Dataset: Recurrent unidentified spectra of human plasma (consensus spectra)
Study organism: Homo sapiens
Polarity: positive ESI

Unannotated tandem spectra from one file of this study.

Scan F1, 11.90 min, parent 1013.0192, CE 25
129.1026 (216), 166.0536 (458), 239.1506 (466), 240.1346 (378), 277.0856 (516), 295.0961 (440), 370.2450 (575), 481.1601 (439), 490.2765 (239), 507.3037 (255), 619.3198 (193), 627.2984 (258), 691.2965 (999), 692.2996 (280), 778.3286 (292), 1004.5094 (450), 1005.0097 (385), 1013.0195 (237)

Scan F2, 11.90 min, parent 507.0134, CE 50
56.0498 (268), 70.0654 (813), 74.0240 (262), 75.0266 (116), 84.0447 (999), 84.0810 (606), 86.0967 (547), 101.0712 (115), 102.0552 (643), 110.0715 (339), 129.1025 (500), 130.0501 (93), 149.0269 (88), 166.0535 (227), 183.1494 (150), 213.0872 (460), 240.1344 (102), 251.1504 (87)

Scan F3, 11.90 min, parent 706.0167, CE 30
110.0687 (999), 187.1055 (267), 225.0961 (182), 237.1325 (94), 334.1492 (183), 352.1599 (483), 353.1632 (78), 439.1922 (105), 628.6473 (314), 628.9817 (300), 629.3153 (180), 634.6509 (612), 634.9851 (570), 635.3191 (340), 635.6527 (123), 700.0123 (88), 700.3462 (122), 706.0162 (268)

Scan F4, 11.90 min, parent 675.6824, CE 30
56.0498 (81), 70.0655 (108), 74.0240 (162), 75.0266 (120), 84.0447 (75), 84.0811 (87), 86.0967 (92), 102.0553 (187), 129.1025 (126), 149.0269 (78), 166.0535 (999), 183.1494 (101), 213.0872 (245), 239.1505 (76), 240.1345 (80), 259.0750 (139), 277.0855 (456), 295.0960 (149)

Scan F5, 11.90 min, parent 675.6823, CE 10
166.0534 (15), 669.6789 (16), 670.0097 (40), 670.3427 (38), 670.6766 (23), 671.0106 (8), 675.6824 (999)

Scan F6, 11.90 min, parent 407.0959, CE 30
70.0652 (8), 80.9478 (6), 84.0445 (7), 84.0807 (8), 86.0965 (13), 110.0713 (8), 135.0028 (7), 142.9384 (8), 166.0532 (9), 287.1465 (105), 327.1391 (30), 407.0957 (999)

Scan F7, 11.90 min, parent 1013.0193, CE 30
70.0656 (482), 84.0812 (364), 110.0717 (414), 129.1026 (706), 166.0536 (999), 183.1495 (491), 211.1444 (340), 213.0873 (388), 239.1506 (818), 240.1345 (608), 251.1506 (324), 277.0856 (963), 295.0959 (563), 370.2451 (597), 397.2082 (402), 481.1600 (325), 627.2985 (341), 691.2967 (588)

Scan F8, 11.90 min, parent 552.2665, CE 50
57.0702 (34), 69.0702 (81), 75.0556 (108), 84.0447 (119), 86.0967 (999), 102.0553 (139), 110.0716 (38), 120.0810 (180), 126.0552 (96), 143.1181 (289), 153.0660 (50), 166.0865 (49), 171.0766 (84), 181.0609 (975), 182.0645 (49), 189.0871 (40), 199.0715 (208), 210.0874 (116)

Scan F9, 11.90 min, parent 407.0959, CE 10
86.0965 (5), 166.0532 (7), 407.0957 (999)

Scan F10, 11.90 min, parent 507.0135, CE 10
166.0534 (128), 277.0853 (12), 295.0960 (19), 486.7594 (7), 491.0138 (26), 491.2644 (30), 491.5154 (17), 498.0088 (15), 498.2573 (22), 498.5077 (19), 498.7576 (8), 502.5110 (129), 502.7606 (177), 503.0104 (127), 503.2607 (69), 503.5108 (31), 503.7612 (9), 507.0134 (999)

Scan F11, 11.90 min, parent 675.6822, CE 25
56.0498 (47), 74.0241 (74), 75.0267 (69), 102.0553 (103), 129.1025 (44), 149.0269 (43), 166.0535 (999), 167.0573 (45), 213.0873 (95), 240.1346 (41), 259.0751 (81), 277.0855 (399), 295.0961 (218), 406.1280 (43), 445.1388 (53), 463.1494 (52), 481.1601 (57), 659.3650 (46)

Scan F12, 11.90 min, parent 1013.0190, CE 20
239.1505 (62), 240.1344 (58), 257.1609 (46), 277.0853 (48), 295.0959 (74), 370.2450 (112), 481.1598 (115), 507.3038 (72), 636.3461 (49), 691.2962 (277), 692.2991 (68), 778.3289 (102), 981.0192 (45), 1004.0138 (183), 1004.5081 (590), 1005.0080 (452), 1005.5077 (82), 1013.0186 (999)

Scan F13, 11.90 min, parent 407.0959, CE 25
70.0652 (6), 84.0808 (5), 86.0964 (11), 110.0713 (7), 166.0533 (14), 287.1465 (23), 327.1388 (6), 407.0957 (999)

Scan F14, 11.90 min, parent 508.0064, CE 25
60.0424 (278), 72.0787 (45), 86.0946 (755), 88.0375 (85), 106.0481 (999), 107.0511 (32), 110.0695 (119), 175.0324 (59), 187.1062 (78), 219.1327 (124), 334.1499 (35), 352.1606 (175), 372.9786 (34), 439.1925 (49), 503.1103 (46), 503.5033 (88), 503.7540 (96), 504.0044 (58)

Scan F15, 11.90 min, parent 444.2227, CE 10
444.2223 (999)

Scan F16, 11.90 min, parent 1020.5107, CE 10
175.0338 (6), 1020.5097 (999)

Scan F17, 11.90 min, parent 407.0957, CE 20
86.0964 (11), 166.0532 (14), 407.0955 (999)

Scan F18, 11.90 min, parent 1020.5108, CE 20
80.9478 (5), 175.0342 (30), 175.1190 (66), 376.1860 (5), 428.2251 (11), 445.2514 (123), 446.2545 (8), 557.2677 (6), 905.4833 (46), 906.4845 (9), 1020.5097 (999)

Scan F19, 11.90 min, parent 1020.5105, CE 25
112.0870 (47), 158.0924 (41), 175.0341 (35), 175.1189 (449), 263.1025 (82), 271.1400 (38), 354.1770 (33), 371.2042 (33), 376.1865 (112), 428.2250 (112), 445.2515 (550), 446.2545 (43), 447.2235 (73), 557.2673 (47), 576.2660 (31), 628.3047 (38), 905.4828 (82), 1020.5098 (999)

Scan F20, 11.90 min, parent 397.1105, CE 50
56.9648 (184), 70.0652 (191), 72.0808 (99), 84.9597 (183), 86.0965 (117), 91.0542 (87), 110.0710 (74), 120.0805 (82), 121.0646 (71), 174.8999 (122), 192.9105 (532), 206.0423 (64), 210.9211 (463), 220.9056 (105), 221.0783 (999), 222.0816 (67), 224.0528 (70), 238.9160 (85)

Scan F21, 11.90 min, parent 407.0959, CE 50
56.0496 (78), 56.9649 (87), 70.0654 (136), 84.0445 (166), 84.0810 (129), 86.0965 (124), 110.0715 (189), 131.0080 (106), 142.9387 (999), 151.0342 (280), 195.0605 (166), 237.0710 (104), 239.0867 (516), 243.1202 (88), 265.1021 (80), 287.1465 (947), 327.1390 (231), 407.0958 (419)

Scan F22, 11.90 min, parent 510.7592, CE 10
175.1189 (15), 235.1077 (18), 263.1026 (72), 264.1062 (9), 331.2087 (5), 376.1866 (64), 377.1896 (12), 379.7114 (24), 380.2126 (9), 388.2301 (9), 445.2516 (42), 446.2545 (8), 447.2236 (37), 448.2271 (8), 501.7539 (18), 502.2558 (10), 510.7590 (999)

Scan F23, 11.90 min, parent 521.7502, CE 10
521.0594 (6), 521.1307 (6), 521.2172 (8), 521.5117 (130), 521.7494 (999), 522.1586 (29)

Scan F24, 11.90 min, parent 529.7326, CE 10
106.0500 (8), 529.7324 (999)

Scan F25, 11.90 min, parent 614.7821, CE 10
544.2392 (7), 614.7814 (999)

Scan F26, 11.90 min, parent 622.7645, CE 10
472.2200 (6), 613.7576 (7), 622.7642 (999)

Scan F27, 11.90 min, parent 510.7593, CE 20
86.0966 (193), 175.1190 (37), 185.1286 (69), 235.1078 (603), 236.1114 (66), 263.1027 (999), 264.1062 (124), 331.1651 (25), 376.1868 (429), 377.1901 (78), 379.7114 (185), 380.2130 (65), 388.2304 (56), 445.2518 (329), 446.2546 (62), 447.2239 (150), 448.2270 (32), 510.7592 (38)

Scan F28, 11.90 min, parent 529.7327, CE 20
60.0446 (6), 106.0500 (10), 193.0820 (7), 472.2190 (34), 472.7207 (15), 520.7272 (43), 521.2256 (24), 521.7260 (10), 529.7324 (999)

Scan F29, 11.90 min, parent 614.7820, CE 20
175.1191 (11), 324.0798 (8), 431.1562 (9), 445.2517 (6), 464.2351 (6), 516.2452 (5), 544.2398 (13), 550.2601 (8), 597.7605 (6), 605.7752 (25), 606.2751 (19), 606.7662 (20), 614.7814 (999)

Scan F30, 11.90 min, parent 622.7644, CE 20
86.0965 (33), 132.1020 (21), 245.1860 (5), 472.2190 (53), 472.7204 (21), 558.2431 (10), 558.7436 (5), 604.7529 (6), 613.7589 (127), 614.2601 (70), 614.7611 (18), 622.7642 (999)

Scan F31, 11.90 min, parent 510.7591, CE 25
86.0965 (383), 88.0394 (25), 120.0808 (70), 157.1335 (57), 175.1190 (46), 185.1285 (124), 235.1077 (936), 236.1113 (104), 263.1026 (999), 264.1061 (126), 314.1705 (25), 376.1867 (300), 377.1900 (55), 379.7113 (70), 388.2302 (50), 445.2516 (339), 446.2545 (63), 447.2239 (72)

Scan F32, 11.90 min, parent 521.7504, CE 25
86.0964 (24), 110.0711 (10), 112.0867 (15), 175.0341 (35), 175.1189 (119), 235.1076 (29), 263.1022 (28), 264.2684 (33), 265.2721 (31), 376.1863 (13), 445.2511 (36), 464.2358 (83), 464.7372 (37), 503.5012 (43), 504.7281 (20), 512.7405 (16), 513.7348 (26), 521.7495 (999)

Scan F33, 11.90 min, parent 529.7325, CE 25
60.0444 (9), 106.0499 (15), 175.1189 (25), 193.0817 (7), 398.6848 (8), 445.2511 (8), 463.2138 (12), 472.2187 (122), 472.7201 (53), 473.2212 (12), 499.7159 (30), 500.2146 (16), 511.7215 (7), 512.2170 (8), 520.7269 (130), 521.2253 (87), 521.7250 (32), 529.7321 (999)

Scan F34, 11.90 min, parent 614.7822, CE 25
120.0808 (7), 175.1189 (43), 324.0799 (23), 403.1608 (10), 431.1559 (18), 445.2514 (20), 464.2358 (30), 464.7370 (11), 544.2402 (6), 550.2602 (32), 550.7621 (16), 556.2842 (5), 588.7547 (6), 597.7596 (9), 605.7757 (61), 606.2753 (36), 606.7700 (16), 614.7814 (999)

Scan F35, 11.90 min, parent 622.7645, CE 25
86.0965 (85), 132.1019 (40), 175.1189 (39), 445.2510 (14), 472.2188 (164), 472.7201 (69), 473.2207 (12), 521.2192 (14), 558.2429 (47), 558.7444 (20), 592.7482 (13), 593.2472 (9), 604.7536 (43), 605.2528 (26), 613.7588 (348), 614.2597 (198), 614.7602 (49), 622.7640 (999)

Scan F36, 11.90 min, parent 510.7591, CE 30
86.0965 (464), 88.0394 (24), 120.0808 (133), 157.1336 (76), 175.0866 (37), 175.1190 (77), 185.1285 (99), 217.0971 (32), 233.1649 (25), 235.1077 (999), 236.1114 (106), 263.1026 (716), 264.1061 (88), 376.1867 (148), 377.1900 (27), 388.2301 (36), 445.2517 (277), 446.2545 (51)

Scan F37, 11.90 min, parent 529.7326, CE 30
70.0653 (40), 112.0870 (47), 175.1189 (132), 442.2034 (80), 442.7039 (36), 445.2515 (44), 463.2134 (75), 463.7126 (47), 472.2187 (392), 472.7201 (170), 473.2214 (40), 499.7163 (148), 500.2156 (100), 512.2153 (44), 520.7270 (296), 521.2252 (206), 521.7243 (72), 529.7322 (999)

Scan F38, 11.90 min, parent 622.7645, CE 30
86.0965 (168), 175.1189 (216), 445.2514 (70), 463.2134 (103), 472.2188 (560), 472.7201 (230), 521.2191 (78), 558.2430 (154), 558.7445 (73), 583.7425 (83), 584.2411 (55), 592.7482 (87), 604.7537 (208), 605.2520 (136), 613.7587 (757), 614.2594 (472), 614.7595 (116), 622.7640 (999)

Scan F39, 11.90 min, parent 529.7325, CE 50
60.0556 (98), 70.0651 (574), 72.0807 (353), 86.0964 (593), 110.0712 (111), 112.0868 (164), 115.0865 (96), 116.0705 (95), 120.0807 (999), 121.0840 (65), 158.0923 (122), 175.1188 (251), 233.1647 (93), 235.1076 (233), 338.0770 (83), 366.1445 (150), 392.1238 (180), 423.1661 (65)

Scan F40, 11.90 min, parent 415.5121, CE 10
409.8427 (35), 410.1772 (10), 415.5121 (999)

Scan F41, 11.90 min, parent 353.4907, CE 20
70.0653 (34), 72.0809 (38), 88.0394 (44), 112.0870 (33), 120.0808 (162), 175.1189 (51), 235.1076 (101), 266.1258 (51), 294.1144 (33), 308.1117 (32), 315.1484 (999), 315.8167 (104), 321.1154 (48), 331.2089 (41), 336.1205 (29), 342.1427 (136), 347.8206 (93), 348.1531 (33)

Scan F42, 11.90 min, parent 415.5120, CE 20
84.0446 (14), 102.0551 (32), 120.0809 (13), 175.1190 (16), 243.1339 (15), 315.1485 (45), 331.2087 (12), 353.8251 (13), 372.8322 (68), 373.1662 (13), 388.2306 (22), 398.6851 (13), 401.1440 (18), 403.8369 (12), 409.8421 (569), 410.1758 (169), 415.5119 (999)

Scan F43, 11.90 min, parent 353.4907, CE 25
70.0652 (113), 72.0809 (130), 86.0965 (172), 88.0394 (132), 120.0808 (971), 175.1190 (151), 233.1648 (90), 235.1077 (173), 236.0992 (83), 242.1028 (86), 266.1258 (71), 294.1143 (118), 312.1267 (77), 315.1483 (999), 315.8168 (91), 331.2087 (98), 342.1428 (373), 347.8201 (71)

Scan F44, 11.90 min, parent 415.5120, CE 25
84.0445 (122), 102.0551 (196), 120.0808 (96), 175.1190 (108), 315.1484 (324), 322.1235 (66), 336.1209 (87), 342.1427 (71), 353.8251 (62), 372.8322 (210), 373.1666 (59), 378.1398 (67), 388.2302 (103), 398.6848 (88), 403.8380 (53), 409.8418 (999), 410.1749 (342), 415.5120 (504)

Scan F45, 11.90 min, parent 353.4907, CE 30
70.0652 (115), 72.0809 (150), 86.0965 (228), 88.0394 (84), 112.0869 (48), 120.0808 (999), 121.0841 (72), 158.0923 (40), 175.1189 (135), 233.1648 (44), 235.1077 (74), 236.0993 (99), 242.1029 (50), 294.1144 (57), 312.1266 (55), 315.1482 (57), 331.2086 (66), 342.1428 (119)

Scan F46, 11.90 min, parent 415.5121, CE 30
70.0653 (378), 72.0809 (418), 84.0445 (999), 86.0965 (312), 102.0550 (995), 112.0870 (257), 120.0808 (927), 175.1189 (666), 313.1181 (367), 315.1483 (855), 322.1233 (407), 336.1208 (543), 342.1427 (430), 372.8321 (256), 378.1387 (348), 388.2302 (437), 398.6847 (612), 409.8412 (679)

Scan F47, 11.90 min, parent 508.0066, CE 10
60.0422 (12), 86.0944 (26), 106.0480 (215), 107.0512 (6), 219.1324 (23), 355.1659 (44), 355.6676 (11), 467.0086 (6), 481.7452 (49), 481.9956 (37), 482.2461 (23), 503.1110 (10), 503.5033 (113), 503.7540 (123), 504.0040 (68), 504.2546 (44), 504.5046 (13), 508.0058 (999)

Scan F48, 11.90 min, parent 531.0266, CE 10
372.2085 (57), 374.1847 (11), 458.9152 (9), 504.2430 (33), 504.7454 (35), 526.5235 (9), 526.7742 (13), 531.0263 (999)

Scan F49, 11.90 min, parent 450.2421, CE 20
86.0949 (999), 87.0981 (43), 132.1006 (857), 133.1039 (51), 175.0331 (160), 240.0231 (44), 245.1850 (70), 331.0205 (87), 367.0332 (32), 376.0099 (46), 381.0006 (30), 381.9343 (32), 394.0203 (89), 409.0385 (93), 414.0497 (38), 427.0525 (42)

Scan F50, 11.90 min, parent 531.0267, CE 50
60.0446 (37), 70.0654 (683), 83.0605 (42), 86.0966 (337), 102.0550 (38), 110.0714 (999), 111.0747 (52), 112.0871 (57), 136.0759 (94), 147.0765 (42), 164.1184 (131), 203.0667 (48), 209.1399 (319), 233.1284 (71), 237.1345 (129), 253.1659 (60), 286.1513 (56), 288.2034 (43)

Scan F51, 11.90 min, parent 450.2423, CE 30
86.0950 (999), 87.0983 (52), 110.0698 (90), 132.1006 (467), 159.0904 (90), 175.0329 (279), 245.1853 (42), 273.9991 (44), 298.8822 (44), 331.0209 (414), 351.7004 (51), 365.6974 (59), 376.0098 (100), 394.0204 (213), 409.0374 (64), 423.0251 (43), 430.2198 (257), 430.7203 (127)

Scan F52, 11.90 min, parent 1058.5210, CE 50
70.0613 (141), 72.0770 (55), 83.0566 (64), 86.0925 (41), 93.0409 (51), 110.0676 (999), 111.0709 (39), 112.0831 (36), 115.0828 (39), 155.0779 (104), 179.0891 (43), 187.1043 (52), 207.0842 (39), 225.0949 (71), 237.1312 (41), 254.1465 (52), 334.1480 (76), 352.1585 (73)

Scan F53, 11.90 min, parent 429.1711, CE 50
62.9818 (77), 70.0287 (53), 70.0652 (111), 72.0808 (146), 81.0699 (145), 84.0807 (57), 86.0964 (111), 91.0572 (58), 107.0079 (82), 131.0077 (61), 151.0341 (154), 175.0337 (53), 195.0600 (124), 239.0863 (165), 327.1389 (67), 361.1831 (95), 389.1783 (83), 429.1703 (999)

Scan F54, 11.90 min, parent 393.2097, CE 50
56.9647 (105), 57.0335 (139), 70.0651 (176), 86.0964 (106), 95.0490 (142), 110.0712 (101), 111.0440 (184), 120.0807 (267), 121.0647 (94), 125.0596 (480), 126.0627 (115), 134.0964 (118), 141.0181 (117), 149.0232 (283), 150.0267 (163), 151.0754 (184), 163.0752 (170), 393.2094 (999)

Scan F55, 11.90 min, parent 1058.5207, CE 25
80.9438 (32), 134.9984 (27), 175.0306 (398), 178.2285 (11), 352.1583 (8), 559.3058 (36), 779.3702 (37), 779.8669 (9), 1001.0042 (10), 1050.0186 (10), 1050.5103 (27), 1058.5204 (999)

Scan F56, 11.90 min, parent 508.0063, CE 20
60.0424 (202), 72.0787 (25), 86.0945 (590), 88.0371 (49), 106.0480 (999), 107.0511 (33), 175.0326 (38), 219.1325 (133), 341.1692 (36), 352.1600 (71), 355.1662 (52), 372.9783 (41), 439.1936 (32), 503.1105 (75), 503.5029 (230), 503.7542 (259), 504.0041 (147), 504.2548 (48)

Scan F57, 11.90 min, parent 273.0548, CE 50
55.0544 (186), 56.9650 (999), 67.0544 (199), 83.9759 (662), 84.0809 (149), 84.9599 (254), 85.0286 (729), 91.0543 (145), 96.9836 (725), 101.9863 (347), 105.0700 (248), 114.9942 (981), 119.9969 (307), 133.0047 (648), 177.0224 (145), 180.0810 (185), 195.0331 (143), 206.0489 (178)

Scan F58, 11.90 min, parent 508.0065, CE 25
57.0699 (73), 60.0445 (415), 72.0809 (160), 86.0965 (999), 88.0395 (110), 106.0500 (936), 110.0714 (606), 175.0341 (70), 187.1076 (174), 219.1339 (77), 225.0980 (80), 334.1520 (107), 352.1614 (302), 383.8318 (76), 397.7954 (436), 398.7973 (61), 415.8058 (357), 439.8459 (68)

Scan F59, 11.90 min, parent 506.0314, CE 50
60.0442 (437), 70.0649 (334), 84.0440 (131), 84.0806 (735), 86.0962 (658), 102.0546 (219), 110.0710 (647), 112.0866 (113), 129.1021 (986), 130.0650 (404), 131.0811 (111), 132.0806 (200), 156.1126 (152), 158.0921 (142), 159.0915 (999), 173.1281 (188), 175.1187 (416), 271.1766 (127)

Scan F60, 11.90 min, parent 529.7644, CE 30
60.0425 (775), 72.0789 (80), 86.0947 (519), 88.0375 (126), 106.0481 (999), 110.0695 (552), 157.0592 (367), 175.0698 (260), 187.1062 (214), 193.0805 (554), 225.0967 (108), 237.1329 (65), 334.1497 (114), 352.1607 (387), 353.1638 (71), 439.1929 (98), 523.6003 (109), 523.9347 (80)

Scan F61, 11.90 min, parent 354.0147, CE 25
57.0701 (49), 131.9743 (54), 194.0801 (48), 222.9927 (98), 234.9927 (239), 243.0188 (101), 253.0034 (153), 263.0114 (999), 264.0061 (48), 264.0206 (119), 266.9825 (96), 281.0220 (67), 308.8081 (145), 308.9006 (167), 326.8189 (67), 330.8169 (243), 331.8179 (69), 331.8578 (90)

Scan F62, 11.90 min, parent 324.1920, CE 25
62.9819 (156), 86.0602 (176), 86.0966 (167), 95.0606 (173), 111.0555 (114), 124.0871 (145), 151.1119 (84), 152.1434 (154), 162.1026 (364), 170.1541 (421), 198.1490 (238), 206.0488 (138), 221.0134 (120), 234.1967 (97), 244.1808 (155), 262.1915 (218), 280.2019 (999), 281.2052 (87)

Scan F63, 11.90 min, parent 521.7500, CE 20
86.0965 (5), 175.0339 (13), 175.1190 (30), 265.2718 (10), 345.0942 (7), 445.2513 (17), 464.2375 (15), 513.7332 (27), 521.7495 (999)

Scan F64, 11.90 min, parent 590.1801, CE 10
590.1794 (999), 590.4248 (20), 590.5862 (21)

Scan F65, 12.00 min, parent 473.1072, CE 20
175.0336 (310), 176.0370 (12), 339.0722 (10), 361.0545 (8), 385.1271 (10), 403.1376 (63), 473.1068 (999)

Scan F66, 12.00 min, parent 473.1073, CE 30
175.0336 (999), 176.0370 (39), 361.0544 (22), 385.1272 (25), 403.1377 (73), 473.1069 (99)

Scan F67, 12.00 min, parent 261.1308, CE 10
237.9083 (20), 255.9188 (6), 261.1308 (999)

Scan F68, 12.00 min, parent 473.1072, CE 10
175.0337 (6), 473.1066 (999)

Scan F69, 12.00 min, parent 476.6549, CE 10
324.6660 (11), 473.2492 (29), 473.4503 (36), 473.6508 (28), 473.8506 (13), 476.6548 (999)

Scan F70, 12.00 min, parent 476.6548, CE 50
56.0496 (78), 70.0653 (999), 84.0445 (350), 84.0809 (850), 86.0966 (448), 102.0551 (200), 110.0714 (430), 129.1023 (331), 141.0659 (78), 159.0764 (82), 167.0816 (58), 171.1129 (52), 175.1190 (61), 183.1492 (70), 187.0713 (62), 246.1561 (61), 251.1502 (86), 267.1089 (81)

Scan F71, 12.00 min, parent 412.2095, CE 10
175.0334 (14), 184.0726 (145), 348.9296 (9), 370.9534 (5), 371.9453 (38), 394.1984 (11), 412.2091 (999)

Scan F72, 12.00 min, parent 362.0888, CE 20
175.0337 (44), 251.0928 (456), 252.0962 (28), 269.1034 (376), 270.1068 (23), 321.0619 (180), 339.0725 (999), 340.0761 (77), 357.0832 (91), 362.0885 (28)

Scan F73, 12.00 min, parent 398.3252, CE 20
398.3252 (999)

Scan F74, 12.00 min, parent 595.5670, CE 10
595.5667 (794), 595.8173 (999)
